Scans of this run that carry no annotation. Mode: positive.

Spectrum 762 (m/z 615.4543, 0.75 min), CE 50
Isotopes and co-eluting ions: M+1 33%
89.060 100
73.028 43
458.238 34
175.133 34

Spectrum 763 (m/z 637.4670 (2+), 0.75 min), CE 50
948.826 100
752.848 85
1190.772 83
251.727 83
140.308 83
961.993 82
433.744 81
337.347 81
468.372 81
234.727 81
1078.968 81
249.877 81
286.413 80
732.423 79

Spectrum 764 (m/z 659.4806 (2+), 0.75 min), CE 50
224.595 100
260.063 89
834.729 85
218.184 83
205.679 78
688.687 74

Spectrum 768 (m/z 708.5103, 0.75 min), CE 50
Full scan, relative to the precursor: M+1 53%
495.266 100
551.327 98
327.078 64
383.140 60
439.203 54
607.390 48
251.047 12
663.456 8
195.981 4
147.117 4
101.123 3

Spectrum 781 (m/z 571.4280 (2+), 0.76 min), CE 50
133.087 100
204.248 55
221.081 54
227.306 51
133.848 49
146.895 48

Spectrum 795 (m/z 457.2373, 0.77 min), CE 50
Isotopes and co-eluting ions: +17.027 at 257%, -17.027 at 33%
119.085 100
452.975 11
361.229 11

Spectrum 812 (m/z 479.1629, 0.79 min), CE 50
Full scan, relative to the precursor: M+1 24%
427.578 100
56.909 78
94.098 72
114.717 71
95.564 63
110.037 61

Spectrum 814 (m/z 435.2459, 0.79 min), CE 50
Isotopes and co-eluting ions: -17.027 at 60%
119.085 100
121.092 97
281.134 90
177.119 76
267.231 76

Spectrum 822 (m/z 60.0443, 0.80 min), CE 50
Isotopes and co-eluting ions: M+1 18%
60.044 100
43.018 37
42.034 1

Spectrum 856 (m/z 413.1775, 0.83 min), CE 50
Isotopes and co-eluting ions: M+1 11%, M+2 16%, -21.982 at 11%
413.180 100
227.089 36
105.070 25
295.307 17
65.906 16

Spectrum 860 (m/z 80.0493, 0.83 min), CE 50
80.049 100
48.413 7

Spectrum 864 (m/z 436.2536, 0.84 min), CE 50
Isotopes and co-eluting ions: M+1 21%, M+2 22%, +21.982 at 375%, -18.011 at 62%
432.097 100
61.002 95
204.740 84
266.775 83
266.437 75

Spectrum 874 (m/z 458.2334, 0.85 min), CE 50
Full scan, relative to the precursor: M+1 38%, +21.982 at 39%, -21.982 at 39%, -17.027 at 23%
119.085 100
107.086 17
135.081 14
177.044 10

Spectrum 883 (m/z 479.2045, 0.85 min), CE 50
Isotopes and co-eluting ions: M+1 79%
464.181 100
479.203 90
404.159 74
391.149 61
332.138 40
330.122 40
420.190 39
56.005 26

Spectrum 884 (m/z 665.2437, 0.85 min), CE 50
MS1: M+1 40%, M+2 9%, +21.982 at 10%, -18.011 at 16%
188.070 100
315.097 78
425.139 75
291.136 54

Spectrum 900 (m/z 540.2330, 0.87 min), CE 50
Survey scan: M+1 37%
389.173 100
89.060 74
505.777 39
249.180 36
458.251 32

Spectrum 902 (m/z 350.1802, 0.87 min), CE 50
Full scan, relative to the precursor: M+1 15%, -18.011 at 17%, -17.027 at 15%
187.097 100
286.803 47
82.955 46
155.121 44
101.060 40
177.977 40

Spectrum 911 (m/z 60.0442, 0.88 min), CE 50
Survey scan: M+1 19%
60.044 100
43.018 36
42.034 1

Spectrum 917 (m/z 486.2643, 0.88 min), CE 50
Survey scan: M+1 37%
119.085 100
64.924 18

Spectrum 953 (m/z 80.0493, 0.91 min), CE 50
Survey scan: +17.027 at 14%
80.049 100
79.308 14

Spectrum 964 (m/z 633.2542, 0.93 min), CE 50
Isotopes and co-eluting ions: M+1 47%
299.138 100
345.237 99
125.963 97
325.265 96
621.815 86
399.005 83
79.048 78
85.944 77

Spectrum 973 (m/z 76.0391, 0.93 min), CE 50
76.039 100
68.963 23

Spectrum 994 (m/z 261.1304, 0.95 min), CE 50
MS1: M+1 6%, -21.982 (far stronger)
261.133 100
63.902 13
138.339 13
59.264 11

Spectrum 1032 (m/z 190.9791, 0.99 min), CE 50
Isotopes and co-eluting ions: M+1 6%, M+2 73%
105.963 100
130.253 73
51.797 67
49.196 66

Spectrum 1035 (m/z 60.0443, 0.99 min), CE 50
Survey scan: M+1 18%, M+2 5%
60.044 100
43.018 35
42.034 1

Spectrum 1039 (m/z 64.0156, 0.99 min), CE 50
61.239 100

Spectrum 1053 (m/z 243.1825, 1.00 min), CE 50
102.091 100
226.253 40
58.065 24

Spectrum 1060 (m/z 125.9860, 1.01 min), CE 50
108.044 100
96.101 54
43.528 49
66.684 49
78.350 46
105.312 45

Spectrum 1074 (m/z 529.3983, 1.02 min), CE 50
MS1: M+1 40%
184.073 100
285.348 83
225.771 72
74.100 72

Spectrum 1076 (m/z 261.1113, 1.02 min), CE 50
63.268 100
63.132 99
56.166 91
105.441 89
148.638 86
60.593 80

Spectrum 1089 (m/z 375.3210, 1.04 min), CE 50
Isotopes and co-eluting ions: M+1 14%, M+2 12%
176.801 100
74.006 98
126.839 92
79.748 82

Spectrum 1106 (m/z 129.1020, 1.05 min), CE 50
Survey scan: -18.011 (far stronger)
129.103 100
103.175 38
85.258 34
99.212 33
50.219 31

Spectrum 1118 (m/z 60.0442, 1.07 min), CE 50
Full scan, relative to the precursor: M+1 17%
60.044 100
43.018 34
42.034 2

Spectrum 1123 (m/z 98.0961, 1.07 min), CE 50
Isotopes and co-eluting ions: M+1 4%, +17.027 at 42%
57.070 100

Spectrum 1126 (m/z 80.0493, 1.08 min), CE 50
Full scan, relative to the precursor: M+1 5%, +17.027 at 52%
80.049 100
51.500 2

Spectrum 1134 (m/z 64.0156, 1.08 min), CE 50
49.993 100
43.762 81

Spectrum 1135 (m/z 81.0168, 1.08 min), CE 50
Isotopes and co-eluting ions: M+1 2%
81.017 100
65.994 24
63.006 18

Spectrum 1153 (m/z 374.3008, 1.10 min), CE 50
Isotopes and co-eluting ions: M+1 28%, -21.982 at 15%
200.896 100
88.988 90
51.018 89
190.178 87

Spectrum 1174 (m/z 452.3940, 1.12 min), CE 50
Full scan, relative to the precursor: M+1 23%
89.060 100
194.874 63
191.155 52
150.855 51
115.097 49

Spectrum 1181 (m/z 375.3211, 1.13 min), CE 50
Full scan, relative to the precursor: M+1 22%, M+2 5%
87.861 100
358.011 100
93.778 97
340.366 95
125.348 91
63.658 91

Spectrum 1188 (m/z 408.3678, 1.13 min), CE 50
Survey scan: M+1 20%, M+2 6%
219.253 100
373.760 99
90.494 91
132.463 85
205.199 79
85.296 79

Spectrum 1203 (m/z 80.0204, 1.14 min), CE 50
80.020 100
63.998 76
62.014 61
65.001 46
76.931 29

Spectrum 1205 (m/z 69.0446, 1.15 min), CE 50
69.045 100
65.882 13

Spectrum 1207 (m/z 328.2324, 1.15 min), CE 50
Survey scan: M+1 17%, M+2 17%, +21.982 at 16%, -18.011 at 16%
302.418 100
160.908 91

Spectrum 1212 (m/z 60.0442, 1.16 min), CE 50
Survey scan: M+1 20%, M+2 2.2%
60.044 100
43.018 39
42.034 2

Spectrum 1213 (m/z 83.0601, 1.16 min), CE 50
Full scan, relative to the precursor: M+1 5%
42.034 100
83.060 23

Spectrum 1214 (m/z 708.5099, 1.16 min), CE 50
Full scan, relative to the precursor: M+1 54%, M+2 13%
551.330 100
495.265 88
327.078 81
383.140 73
439.204 67
607.392 43
251.047 15
236.035 8
82.085 8
288.294 8

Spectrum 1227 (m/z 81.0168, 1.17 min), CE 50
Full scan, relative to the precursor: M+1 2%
81.017 100
65.993 21
63.006 9
42.034 3

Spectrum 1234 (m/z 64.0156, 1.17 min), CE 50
51.046 100
51.519 89
42.629 84

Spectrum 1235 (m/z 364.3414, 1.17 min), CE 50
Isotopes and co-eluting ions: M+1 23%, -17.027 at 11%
243.065 100
287.742 96
347.703 94
132.961 93
247.113 87

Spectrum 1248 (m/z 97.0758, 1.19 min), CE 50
97.076 100
69.045 49

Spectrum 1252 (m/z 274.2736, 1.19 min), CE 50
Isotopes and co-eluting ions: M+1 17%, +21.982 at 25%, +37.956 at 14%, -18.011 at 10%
274.276 100
147.030 34
154.051 30
94.935 30
211.810 28

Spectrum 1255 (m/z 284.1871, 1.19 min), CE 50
158.573 100
119.185 99
187.458 91
68.395 89
82.346 87
57.844 82
91.140 82
82.423 82
72.466 78
100.385 76

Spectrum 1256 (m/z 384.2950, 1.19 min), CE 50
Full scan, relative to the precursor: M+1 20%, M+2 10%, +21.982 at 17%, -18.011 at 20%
56.219 100
66.836 98
82.554 92
99.124 88

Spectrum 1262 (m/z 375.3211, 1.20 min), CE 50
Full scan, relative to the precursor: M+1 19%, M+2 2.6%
145.955 100
66.951 85
90.658 84
289.066 83
191.539 81

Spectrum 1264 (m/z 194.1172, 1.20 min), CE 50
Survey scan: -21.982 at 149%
135.044 100
194.117 39
46.915 24
67.082 23
77.914 22

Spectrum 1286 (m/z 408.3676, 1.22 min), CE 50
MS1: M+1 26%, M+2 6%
228.523 100
66.734 80
67.393 80

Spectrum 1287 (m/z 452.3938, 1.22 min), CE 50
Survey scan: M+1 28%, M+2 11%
89.059 100
136.586 59
106.100 53
60.665 51
65.123 50
58.968 47

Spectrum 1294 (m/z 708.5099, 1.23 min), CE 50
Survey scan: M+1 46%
327.078 100
495.266 97
551.326 77
383.141 69
439.202 69
607.389 42
251.049 14
663.445 8
596.610 7
266.308 7
438.240 7
402.121 7

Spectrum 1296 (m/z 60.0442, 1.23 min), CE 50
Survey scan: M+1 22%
60.044 100
43.018 37
42.034 1

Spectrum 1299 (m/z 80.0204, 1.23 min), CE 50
80.020 100
63.998 72
64.997 42
65.001 35
62.014 35
42.034 20
62.010 20

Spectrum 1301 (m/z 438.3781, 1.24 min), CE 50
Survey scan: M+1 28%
89.060 100
65.963 66
97.527 61
83.319 60
137.456 57
51.642 54
259.042 54
113.605 50

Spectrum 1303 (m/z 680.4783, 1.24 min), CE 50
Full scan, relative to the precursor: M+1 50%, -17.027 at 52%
579.867 100
327.079 96
502.973 95
169.844 83

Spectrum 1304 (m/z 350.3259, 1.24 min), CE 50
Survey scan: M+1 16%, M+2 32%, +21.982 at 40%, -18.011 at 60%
102.794 100
223.821 87
131.847 80
62.360 80
77.494 77
54.287 68

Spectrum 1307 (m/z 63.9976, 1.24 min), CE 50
41.417 100
40.371 83

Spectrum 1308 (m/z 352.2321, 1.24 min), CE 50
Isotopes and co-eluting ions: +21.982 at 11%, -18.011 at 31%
80.052 100
297.339 98
59.594 79

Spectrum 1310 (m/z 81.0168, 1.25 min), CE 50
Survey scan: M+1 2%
81.017 100
65.993 18
63.006 10
42.034 4
64.014 2

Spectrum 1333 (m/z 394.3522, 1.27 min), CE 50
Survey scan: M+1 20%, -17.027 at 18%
143.910 100
273.717 98
50.040 98
56.014 92

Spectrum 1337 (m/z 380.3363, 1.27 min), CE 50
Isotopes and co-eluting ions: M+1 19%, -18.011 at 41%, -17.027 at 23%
377.916 100
344.857 93
335.875 93
92.000 90

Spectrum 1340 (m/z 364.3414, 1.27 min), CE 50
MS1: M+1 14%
91.071 100
281.757 88

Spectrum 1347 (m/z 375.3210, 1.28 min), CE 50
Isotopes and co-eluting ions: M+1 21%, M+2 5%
236.854 100
356.429 95
123.035 89
62.077 84

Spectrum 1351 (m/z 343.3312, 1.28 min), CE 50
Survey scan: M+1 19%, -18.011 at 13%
251.435 100
275.241 92

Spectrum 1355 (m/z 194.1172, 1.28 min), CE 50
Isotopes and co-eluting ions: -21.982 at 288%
135.044 100
51.177 48
53.257 47
72.731 46
51.222 43
76.928 43

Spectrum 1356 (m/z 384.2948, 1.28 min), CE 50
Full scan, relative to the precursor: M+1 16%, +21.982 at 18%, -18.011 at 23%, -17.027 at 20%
59.049 100
230.306 62
64.773 60
136.134 60

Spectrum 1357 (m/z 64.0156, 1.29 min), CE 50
51.774 100
60.859 84
40.705 83
56.395 76
54.041 75
47.363 73
40.176 72
47.908 71
57.845 71
40.601 71
42.312 71
42.523 70
43.523 68
51.422 68

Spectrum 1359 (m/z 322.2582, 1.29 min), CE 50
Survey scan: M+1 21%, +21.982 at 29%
129.745 100
301.522 81
170.359 79
270.047 79
90.874 75
195.369 73
70.855 67

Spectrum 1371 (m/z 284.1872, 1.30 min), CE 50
89.060 100
133.086 76
127.114 74
77.999 63

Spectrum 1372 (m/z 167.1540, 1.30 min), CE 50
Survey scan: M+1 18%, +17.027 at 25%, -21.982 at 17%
167.154 100
54.546 14

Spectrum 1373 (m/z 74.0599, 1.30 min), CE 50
46.065 100
74.060 8

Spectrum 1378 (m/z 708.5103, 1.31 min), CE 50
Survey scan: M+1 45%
551.328 100
495.265 94
327.078 73
383.141 55
607.388 54
439.203 53
663.451 11
251.047 10
147.117 5
292.362 4

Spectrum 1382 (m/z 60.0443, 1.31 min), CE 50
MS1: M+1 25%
60.044 100
43.018 33
42.034 2

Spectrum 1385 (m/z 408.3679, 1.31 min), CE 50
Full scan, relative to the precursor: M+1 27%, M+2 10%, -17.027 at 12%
340.795 100
90.353 99
293.679 96
222.051 92

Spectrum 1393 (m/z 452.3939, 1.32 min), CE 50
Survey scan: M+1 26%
133.086 100
63.840 89
282.204 82
332.747 81
187.250 74
82.254 72
136.633 72
82.246 68
134.769 68

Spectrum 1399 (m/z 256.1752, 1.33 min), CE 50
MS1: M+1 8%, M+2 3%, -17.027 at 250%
94.402 100

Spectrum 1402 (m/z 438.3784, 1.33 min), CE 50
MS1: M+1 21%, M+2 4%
89.060 100
133.085 37
68.059 37
123.909 32

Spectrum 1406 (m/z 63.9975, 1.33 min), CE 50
50.396 100
47.751 98
47.542 96

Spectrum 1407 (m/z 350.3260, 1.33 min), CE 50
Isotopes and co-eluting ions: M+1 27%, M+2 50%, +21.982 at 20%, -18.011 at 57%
267.934 100
306.189 93
251.805 88

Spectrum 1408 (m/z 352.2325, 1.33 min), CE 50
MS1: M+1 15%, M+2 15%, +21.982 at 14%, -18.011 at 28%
197.254 100
173.157 82
94.079 70
141.886 66

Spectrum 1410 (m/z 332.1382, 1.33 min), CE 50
91.054 100
58.065 41
240.269 25

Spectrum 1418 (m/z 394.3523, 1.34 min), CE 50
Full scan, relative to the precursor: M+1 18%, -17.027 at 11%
134.097 100
90.036 66
136.318 62
72.834 59

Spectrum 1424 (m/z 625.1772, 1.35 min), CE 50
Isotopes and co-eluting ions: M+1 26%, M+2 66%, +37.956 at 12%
625.174 100
493.139 93
552.154 69
565.163 63
122.158 38

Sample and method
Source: Homo sapiens (uninfected)
MS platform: Thermo Orbitrap Exploris 240
Health: uninfected
Time: 8 h
Material: red blood cells
Dose: 41 µM
Run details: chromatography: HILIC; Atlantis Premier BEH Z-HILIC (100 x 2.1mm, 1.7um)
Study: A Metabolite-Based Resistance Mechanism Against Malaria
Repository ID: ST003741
